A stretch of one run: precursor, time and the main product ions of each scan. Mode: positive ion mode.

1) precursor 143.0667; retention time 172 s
143.0671 (96), 141.0524 (6), 140.0425 (8), 128.0435 (13), 127.0479 (14), 118.0583 (23), 117.0504 (59), 116.0492 (18), 115.0470 (100), 104.0393 (3), 103.0458 (5), 91.0450 (39), 90.0378 (12), 89.0292 (14)

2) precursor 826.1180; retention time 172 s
623.0324 (15), 622.0286 (100), 205.0935 (14), 189.0703 (4), 188.0668 (37)

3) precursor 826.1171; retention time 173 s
623.0309 (16), 622.0287 (100), 205.0936 (15), 189.0703 (5), 188.0665 (35)

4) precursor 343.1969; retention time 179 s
310.1432 (11), 309.1426 (82), 308.1600 (8), 267.1320 (22), 266.1488 (10), 240.1389 (15), 239.1369 (100), 231.0946 (11), 229.1513 (53), 220.1396 (7), 196.0586 (10), 195.0721 (10), 184.1024 (8), 178.0441 (9), 150.0512 (8), 125.0641 (29), 110.0137 (9), 86.0878 (11)

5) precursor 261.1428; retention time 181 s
244.1153 (13), 199.1094 (4), 198.1081 (30), 197.1219 (4), 170.1117 (6), 169.0814 (12), 152.1013 (15), 143.0454 (4), 142.0441 (36), 132.0957 (26), 130.0435 (22), 114.0463 (6), 102.0464 (4), 87.0909 (3), 86.0871 (75), 86.0509 (5), 85.0394 (4), 84.0350 (100)

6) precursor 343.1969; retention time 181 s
310.1441 (15), 309.1420 (100), 267.1328 (25), 266.1506 (8), 240.1392 (18), 239.1370 (96), 230.1516 (8), 229.1527 (48), 195.0724 (16), 184.1046 (13), 178.0458 (9), 167.0758 (9), 153.0602 (8), 150.0481 (7), 125.0637 (28), 110.0158 (8), 87.0462 (10), 86.0865 (10)

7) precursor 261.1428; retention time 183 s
244.1150 (10), 198.1093 (26), 170.1121 (6), 169.0813 (12), 152.1004 (10), 142.0440 (24), 132.0953 (14), 130.0435 (17), 114.0477 (8), 102.0470 (4), 86.0871 (61), 86.0515 (4), 85.0384 (4), 84.0349 (100)

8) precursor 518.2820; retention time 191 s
286.1357 (16), 240.1308 (12), 231.0943 (16), 229.1152 (21), 228.1319 (12), 216.1375 (11), 215.1357 (100), 214.1154 (38), 187.1032 (13), 186.1198 (50), 186.0836 (36), 185.0877 (43), 171.1092 (15), 169.0921 (16), 169.0569 (18), 143.1127 (13), 141.0602 (14), 86.0870 (11)

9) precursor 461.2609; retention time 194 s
243.1309 (25), 231.0990 (26), 229.1524 (23), 227.1717 (16), 217.0785 (62), 215.1366 (35), 200.1792 (18), 200.1365 (29), 199.1767 (72), 199.0672 (15), 185.1610 (25), 173.1236 (15), 171.0726 (17), 155.1112 (22), 130.0429 (15), 116.0636 (14), 106.0409 (25), 86.0871 (100)

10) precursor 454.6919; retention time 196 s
369.1870 (17), 368.6832 (20), 354.1408 (11), 342.1677 (13), 336.1313 (10), 270.1430 (31), 267.1058 (38), 252.1321 (15), 245.1116 (23), 244.1261 (14), 239.1115 (26), 229.1513 (22), 209.0868 (13), 173.0864 (45), 127.0820 (11), 120.0737 (35), 116.0635 (13), 110.0639 (100)

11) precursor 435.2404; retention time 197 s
396.2249 (12), 358.2085 (16), 341.1822 (13), 325.1875 (27), 245.1669 (11), 244.1634 (76), 231.0948 (40), 211.1407 (27), 203.0990 (100), 185.0875 (20), 183.1454 (37), 169.0931 (21), 168.0611 (20), 158.0764 (11), 147.1071 (19), 141.0963 (20), 140.0648 (43), 102.0471 (17)

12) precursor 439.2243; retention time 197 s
396.1493 (35), 378.1367 (17), 356.1430 (35), 354.1725 (18), 267.1071 (30), 244.1647 (21), 231.0949 (24), 227.1007 (61), 221.1010 (30), 215.1357 (100), 203.1002 (29), 199.1049 (44), 183.1461 (19), 171.1094 (16), 143.1115 (44), 140.0631 (25), 110.0635 (95), 102.0461 (18)

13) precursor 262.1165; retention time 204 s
205.0952 (5), 189.0708 (10), 188.0668 (100), 171.0861 (11), 170.0553 (22), 159.0865 (32), 158.0778 (5), 147.0587 (5), 146.0543 (99), 144.0747 (28), 143.0676 (6), 142.0602 (11), 132.0747 (32), 130.0585 (21), 120.0739 (12), 118.0581 (22), 110.0637 (4), 103.0461 (5)

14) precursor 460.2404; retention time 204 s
229.1515 (79), 229.1163 (72), 215.1347 (22), 214.1153 (21), 201.1212 (45), 187.1404 (39), 187.1062 (18), 186.1193 (100), 183.1077 (28), 173.1239 (29), 171.1081 (16), 169.0938 (27), 143.1122 (21), 141.0960 (27), 140.0639 (16), 127.0793 (21), 110.0633 (14), 86.0873 (26)

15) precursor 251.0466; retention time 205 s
178.0276 (22), 177.0430 (4), 171.0506 (4), 164.0116 (13), 148.0531 (9), 147.0497 (100), 130.0229 (14), 120.0375 (32), 92.0410 (4), 88.0301 (6)

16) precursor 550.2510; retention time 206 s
403.1832 (4), 303.1365 (17), 302.1333 (100), 284.1196 (6), 249.1209 (5), 231.0947 (6), 222.1303 (3), 221.1256 (16), 214.0861 (7), 213.0830 (39), 205.0785 (10), 186.0903 (4), 185.0888 (26), 176.1033 (18), 171.1071 (4), 120.0741 (16)

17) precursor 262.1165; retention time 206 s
188.0668 (25), 170.0536 (7), 159.0868 (6), 146.0538 (19), 144.0766 (5), 142.0614 (4), 130.0587 (4), 121.0769 (11), 120.0738 (100), 118.0590 (4), 116.0630 (22), 110.0628 (4), 104.0471 (4), 103.0458 (14)

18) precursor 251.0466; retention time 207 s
178.0283 (20), 164.0117 (10), 148.0537 (7), 147.0496 (100), 146.0566 (3), 145.0463 (3), 130.0219 (10), 120.0739 (4), 120.0374 (29), 110.0627 (3), 92.0403 (5), 88.0296 (5)

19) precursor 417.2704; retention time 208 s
229.1512 (16), 215.1349 (30), 213.1561 (57), 205.1145 (17), 201.1217 (17), 187.1052 (15), 187.0687 (25), 185.1603 (100), 173.1236 (15), 171.1462 (19), 171.1083 (15), 159.0854 (38), 143.1118 (21), 141.0608 (16), 132.0958 (16), 129.0953 (18), 102.0471 (14), 86.0869 (58)

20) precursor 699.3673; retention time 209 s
699.3677 (37), 414.2346 (16), 373.1724 (7), 371.2275 (5), 343.1598 (5), 302.1505 (14), 301.1493 (88), 286.1388 (28), 284.1241 (5), 245.1292 (10), 244.1270 (100), 227.1006 (9), 187.0663 (9), 157.0909 (10), 155.0760 (22), 147.0709 (16), 127.0806 (8), 102.0469 (5)

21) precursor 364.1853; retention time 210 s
218.1186 (12), 217.1148 (100), 215.1339 (6), 207.1080 (5), 199.1042 (8), 197.1240 (6), 195.1163 (5), 187.1400 (12), 156.0711 (9), 136.0700 (5), 130.0807 (5), 121.0753 (8), 120.0737 (100), 110.0643 (19), 102.0465 (8), 98.0515 (5), 86.0871 (13), 84.0708 (9)

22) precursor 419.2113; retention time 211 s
301.1172 (20), 255.1110 (36), 247.1085 (15), 225.1223 (24), 201.1209 (17), 197.1259 (15), 187.1406 (15), 187.0681 (19), 177.0839 (36), 173.1240 (100), 159.0733 (26), 143.1125 (20), 132.0959 (17), 129.0956 (34), 116.0646 (13), 110.0642 (15), 104.0445 (18), 86.0871 (87)

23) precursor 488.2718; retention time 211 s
258.1078 (27), 243.1312 (19), 242.1491 (32), 229.1158 (92), 215.1368 (35), 201.1178 (32), 201.0845 (73), 187.1032 (48), 183.1066 (38), 173.1233 (22), 173.0885 (21), 171.1086 (100), 159.0859 (31), 155.0767 (21), 129.0963 (36), 129.0592 (28), 127.0790 (29), 86.0870 (44)

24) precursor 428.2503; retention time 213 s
229.1548 (14), 215.1349 (65), 214.1143 (36), 203.0972 (12), 201.1204 (12), 187.1235 (20), 186.1189 (100), 185.1619 (12), 171.1083 (13), 169.0924 (31), 156.0738 (14), 141.0952 (13), 130.0439 (12), 129.0961 (19), 120.0734 (30), 116.0632 (19), 110.0635 (15), 86.0870 (45)

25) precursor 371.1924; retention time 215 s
326.1740 (11), 302.1328 (19), 231.0948 (74), 213.0829 (12), 211.1408 (15), 203.0998 (81), 196.0570 (59), 185.0878 (16), 183.1464 (38), 171.0704 (15), 169.0922 (15), 168.0594 (14), 157.0927 (11), 141.0954 (13), 140.0639 (16), 129.0962 (29), 116.0635 (100), 86.0870 (26)

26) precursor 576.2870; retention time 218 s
316.1491 (17), 247.1215 (12), 245.0749 (38), 243.1321 (20), 217.0785 (36), 215.1360 (14), 215.0974 (11), 214.0793 (12), 201.1206 (37), 197.1224 (13), 187.1392 (14), 187.1044 (14), 173.1239 (100), 171.1089 (11), 159.1066 (11), 132.0956 (12), 120.0740 (10), 86.0871 (12)

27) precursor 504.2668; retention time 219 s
243.1304 (12), 233.1108 (19), 229.1148 (13), 217.0817 (17), 216.1372 (12), 215.1357 (21), 201.1199 (60), 200.1362 (18), 197.1251 (18), 187.1046 (11), 187.0670 (22), 186.1291 (11), 183.1091 (13), 173.1240 (100), 171.1079 (16), 141.0979 (11), 120.0728 (12), 86.0870 (41)

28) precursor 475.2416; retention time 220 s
247.1266 (35), 231.0947 (21), 231.0573 (30), 229.1158 (65), 215.1368 (43), 201.1201 (70), 200.1363 (89), 197.1244 (30), 187.1391 (54), 187.1027 (31), 185.0530 (22), 183.1078 (72), 166.0806 (21), 159.1076 (26), 155.1116 (47), 141.0963 (28), 136.0699 (43), 86.0872 (100)

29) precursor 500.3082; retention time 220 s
316.1860 (16), 286.1741 (6), 216.1380 (12), 215.1355 (100), 201.1214 (4), 199.1045 (8), 185.1245 (19), 173.1236 (8), 171.1078 (11), 169.1283 (4), 158.1319 (5), 157.1284 (40), 155.0755 (3), 86.0866 (13)

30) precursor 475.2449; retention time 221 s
286.1724 (18), 243.1305 (15), 229.1164 (25), 215.1360 (26), 213.1570 (11), 201.1203 (24), 200.1363 (40), 187.1381 (14), 187.1036 (79), 186.1212 (23), 185.1605 (24), 183.1074 (13), 173.1251 (12), 159.1081 (100), 155.1131 (15), 141.0960 (12), 136.0712 (15), 86.0864 (38)

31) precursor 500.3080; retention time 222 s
316.1841 (14), 243.1324 (6), 229.1542 (6), 216.1399 (9), 215.1358 (100), 199.1044 (6), 197.1252 (8), 187.1402 (6), 187.1045 (9), 185.1248 (16), 173.1253 (5), 171.1088 (8), 169.1286 (6), 159.0880 (5), 157.1289 (28), 129.0950 (6), 120.0734 (5), 86.0866 (16)

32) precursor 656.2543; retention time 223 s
543.7120 (11), 485.2812 (12), 484.2757 (69), 387.2218 (15), 268.1636 (9), 217.1150 (6), 215.1352 (10), 209.0554 (15), 199.1052 (6), 183.1458 (6), 174.0912 (10), 173.0880 (100), 171.1087 (6), 155.0764 (8), 143.1133 (6), 136.0692 (12), 124.0698 (6), 86.0873 (8)

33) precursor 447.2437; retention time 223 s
261.0917 (9), 247.1256 (9), 243.1320 (45), 215.1356 (10), 201.1211 (14), 197.1248 (32), 187.1031 (24), 185.1609 (23), 173.1236 (56), 159.1082 (100), 159.0876 (10), 143.1117 (14), 136.0706 (9), 132.0954 (22), 129.0970 (10), 120.0737 (13), 114.0836 (8), 86.0872 (43)

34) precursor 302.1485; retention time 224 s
285.1224 (5), 188.0665 (3), 172.0710 (5), 170.0549 (17), 160.0900 (11), 159.0866 (100), 144.0741 (12), 142.0591 (7), 133.0770 (3), 132.0744 (30), 130.0586 (12), 125.0641 (5), 116.0624 (6), 114.0476 (8)

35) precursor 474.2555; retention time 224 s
243.1319 (80), 231.0929 (33), 228.1324 (34), 215.1358 (100), 214.1151 (28), 211.1028 (29), 203.0996 (32), 200.1362 (44), 197.1248 (76), 187.1393 (75), 186.1196 (64), 173.1233 (43), 169.0925 (29), 141.0971 (30), 136.0701 (32), 132.0948 (42), 127.0798 (31), 86.0870 (87)

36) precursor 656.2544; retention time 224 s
620.7792 (20), 543.7125 (15), 485.2825 (12), 484.2770 (37), 459.2425 (16), 458.2205 (13), 295.0962 (10), 277.1141 (12), 249.1223 (12), 229.1510 (22), 227.0988 (17), 215.1374 (43), 209.0551 (19), 199.1029 (13), 183.1437 (12), 173.0876 (100), 171.1082 (15), 169.0930 (11)

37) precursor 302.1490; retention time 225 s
285.1219 (5), 172.0739 (3), 171.0672 (3), 170.0550 (16), 160.0899 (10), 159.0868 (100), 144.0758 (7), 142.0591 (8), 133.0782 (5), 132.0742 (42), 130.0584 (15), 125.0644 (7), 117.0511 (3), 116.0633 (6), 114.0473 (7)

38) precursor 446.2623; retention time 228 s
269.1575 (37), 247.1257 (24), 229.1521 (44), 212.0898 (19), 202.0789 (21), 201.1201 (35), 187.1040 (32), 185.1621 (25), 184.0691 (29), 183.1444 (42), 173.1240 (49), 171.1444 (86), 157.1284 (22), 155.1149 (18), 136.0697 (20), 132.0970 (25), 120.0736 (37), 86.0867 (100)

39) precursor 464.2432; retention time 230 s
401.1672 (14), 301.1495 (38), 286.1374 (19), 272.1212 (17), 244.1269 (100), 229.1153 (39), 227.0995 (20), 215.1013 (21), 201.1192 (26), 197.1254 (13), 187.1039 (28), 187.0677 (25), 155.0759 (33), 147.0710 (54), 130.0434 (21), 127.0796 (47), 120.0732 (18), 86.0872 (60)

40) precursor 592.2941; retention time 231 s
345.1817 (15), 344.1811 (100), 330.1646 (19), 247.1264 (16), 229.1167 (33), 227.1003 (78), 221.1255 (15), 217.0787 (16), 215.1345 (18), 201.1200 (18), 200.1363 (29), 199.1760 (16), 199.1042 (41), 187.1403 (37), 176.1030 (17), 159.0867 (16), 120.0738 (19), 86.0872 (16)

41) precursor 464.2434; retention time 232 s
301.1490 (35), 286.1363 (20), 272.1231 (17), 244.1277 (100), 229.1146 (27), 227.0993 (20), 215.0998 (20), 201.1207 (31), 187.1046 (47), 187.0662 (27), 183.1089 (17), 159.0729 (16), 155.0761 (52), 147.0705 (59), 130.0437 (28), 127.0794 (36), 120.0737 (27), 86.0873 (89)

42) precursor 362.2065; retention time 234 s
245.1231 (3), 217.1308 (9), 216.1394 (8), 215.1359 (100), 213.1208 (15), 183.1093 (4), 169.1281 (7), 156.0708 (4), 146.0550 (3), 136.0680 (4), 129.0965 (5), 121.0760 (6), 120.0736 (58), 116.0631 (6), 110.0626 (3), 86.0875 (12)

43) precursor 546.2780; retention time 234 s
247.1256 (22), 245.0745 (23), 229.1515 (62), 229.1144 (29), 228.1306 (27), 217.1159 (20), 217.0795 (20), 215.1352 (33), 201.1198 (32), 187.1405 (18), 186.1187 (44), 173.1238 (27), 171.1086 (69), 159.0870 (18), 143.1115 (100), 132.0946 (19), 120.0738 (23), 86.0875 (31)

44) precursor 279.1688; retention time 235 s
129.0948 (4), 121.0755 (7), 120.0736 (100), 110.0626 (3), 103.0457 (12), 86.0871 (12)

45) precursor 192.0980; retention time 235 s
192.0975 (100), 182.0705 (3), 181.0679 (14), 174.0863 (6), 164.0663 (9), 163.0565 (3), 151.0907 (6), 150.0852 (43), 149.0780 (10), 148.0707 (3), 135.0373 (6), 134.0547 (27), 122.0528 (7), 120.0749 (6), 108.0729 (27), 107.0646 (11), 106.0556 (6)

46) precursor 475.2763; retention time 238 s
251.1460 (5), 244.1341 (7), 243.1311 (47), 229.1157 (7), 223.1537 (6), 215.1363 (25), 213.1562 (9), 201.1199 (6), 197.1248 (52), 188.1443 (11), 187.1400 (100), 185.1611 (25), 143.1139 (5), 142.1169 (5), 132.0959 (13), 120.0732 (9), 102.0465 (5), 86.0872 (34)

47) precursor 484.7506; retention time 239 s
340.1856 (41), 288.1176 (21), 243.1322 (13), 229.1151 (11), 228.1034 (10), 227.0999 (100), 215.1355 (10), 213.0847 (16), 201.1199 (21), 200.1359 (32), 199.1754 (12), 199.1038 (30), 197.1263 (12), 185.0904 (11), 183.1081 (10), 136.0694 (11), 120.0719 (10), 86.0871 (31)

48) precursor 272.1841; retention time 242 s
272.1852 (25), 240.1404 (5), 213.1097 (16), 184.0686 (32), 182.1462 (4), 178.1310 (4), 144.0952 (15), 124.9927 (12), 120.0733 (5), 112.1044 (4), 110.0624 (6), 104.0997 (16), 86.0872 (10), 85.0189 (100), 83.0759 (10)

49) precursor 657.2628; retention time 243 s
588.2882 (6), 587.2863 (13), 466.2282 (11), 465.2222 (21), 464.2176 (34), 347.1012 (7), 344.1674 (28), 343.1641 (67), 327.1994 (12), 287.1320 (7), 270.1052 (8), 253.0805 (9), 247.1088 (9), 214.1157 (13), 209.0553 (6), 174.0900 (8), 173.0872 (100), 86.0876 (7)

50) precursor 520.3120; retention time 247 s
374.2438 (10), 294.1439 (21), 263.1364 (9), 261.1594 (9), 233.1632 (9), 228.1757 (6), 227.1728 (57), 220.1129 (7), 219.1102 (43), 200.1803 (13), 199.1771 (100), 192.1169 (7), 191.1144 (38), 147.0714 (13), 136.0706 (8), 121.0776 (8), 120.0735 (81), 86.0870 (36)

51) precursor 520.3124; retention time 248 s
374.2434 (16), 294.1441 (19), 263.1400 (7), 261.1567 (6), 249.1607 (6), 233.1617 (12), 228.1772 (9), 227.1725 (61), 219.1095 (42), 200.1787 (7), 199.1771 (99), 191.1137 (56), 159.0877 (8), 147.0716 (14), 136.0688 (19), 121.0758 (11), 120.0739 (100), 86.0870 (46)

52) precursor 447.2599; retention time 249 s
264.1389 (11), 263.1372 (100), 229.1526 (14), 215.1356 (9), 201.1193 (7), 199.1779 (8), 191.1149 (13), 188.0682 (8), 187.0755 (6), 173.1259 (10), 166.0857 (6), 157.1281 (19), 136.0700 (7), 129.0960 (9), 120.0745 (17), 110.0636 (12), 102.0462 (6), 86.0873 (12)

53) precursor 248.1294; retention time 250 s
174.0507 (4), 160.0819 (11), 159.0786 (100), 146.0552 (8), 127.1049 (4), 110.0976 (4), 110.0646 (5), 109.0929 (17), 107.0762 (5), 97.0927 (4), 88.9967 (14)

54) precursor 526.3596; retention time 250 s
314.2069 (6), 229.1500 (8), 216.1397 (7), 215.1357 (100), 213.1572 (20), 201.1191 (9), 199.1760 (5), 187.1032 (5), 186.1649 (6), 185.1606 (26), 173.1241 (11), 171.1089 (3), 159.1069 (4), 159.0875 (3), 136.0692 (7), 120.0734 (4), 86.0870 (11)

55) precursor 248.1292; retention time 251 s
161.0743 (5), 160.0797 (10), 159.0786 (100), 146.0540 (8), 127.1029 (5), 109.0933 (16), 97.0931 (6), 88.9977 (14), 86.9798 (4), 79.0442 (3), 76.0114 (4)

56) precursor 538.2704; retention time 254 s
277.1149 (12), 267.1454 (17), 261.1076 (13), 260.1040 (100), 243.0797 (37), 232.1107 (19), 229.1509 (64), 211.1380 (16), 197.1245 (18), 187.1407 (29), 173.1253 (14), 166.0824 (31), 159.0870 (17), 149.0690 (74), 136.0704 (14), 120.0738 (78), 104.0444 (41), 86.0864 (16)

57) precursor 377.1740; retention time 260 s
188.0328 (6), 160.0810 (10), 159.0785 (100), 142.0257 (5), 130.0433 (8), 127.1047 (12), 122.0199 (15), 120.0748 (3), 109.0938 (5), 86.0865 (5), 84.0339 (6)

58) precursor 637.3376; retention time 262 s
373.1914 (29), 265.1514 (16), 262.1618 (7), 261.1577 (17), 261.1095 (12), 260.1045 (100), 243.0772 (15), 233.1634 (16), 232.1078 (11), 215.1356 (9), 197.1263 (9), 185.1608 (6), 169.1298 (7), 149.0683 (23), 136.0698 (10), 120.0730 (19), 104.0447 (18), 86.0880 (13)

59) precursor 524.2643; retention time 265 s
524.2630 (24), 507.2476 (5), 506.2536 (11), 258.1090 (4), 230.1531 (4), 229.1518 (54), 227.1704 (3), 215.1392 (4), 185.1240 (13), 185.0744 (10), 184.0695 (100), 169.0798 (3), 157.1286 (9), 129.0959 (6), 124.9924 (5), 120.0732 (5), 104.0989 (36), 86.0877 (12)

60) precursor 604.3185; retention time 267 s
375.1939 (6), 360.1934 (9), 262.1155 (7), 248.1113 (10), 247.1081 (100), 246.1349 (10), 245.1292 (25), 234.1213 (6), 233.1635 (7), 229.1513 (10), 219.1297 (6), 217.1335 (39), 184.0701 (13), 172.1112 (10), 159.0873 (6), 129.0958 (8), 120.0731 (11), 86.0870 (15)

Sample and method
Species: Kyphosus vaigiensis
Acquired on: maXis
Preparation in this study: Gut section extracts analysed by untargeted LC-MS/MS on a maXis qTOF instrument; extraction blanks included.
Material: gut (foregut or midgut)
Treatment: Gracilaria diet
Setting: farmed
Title: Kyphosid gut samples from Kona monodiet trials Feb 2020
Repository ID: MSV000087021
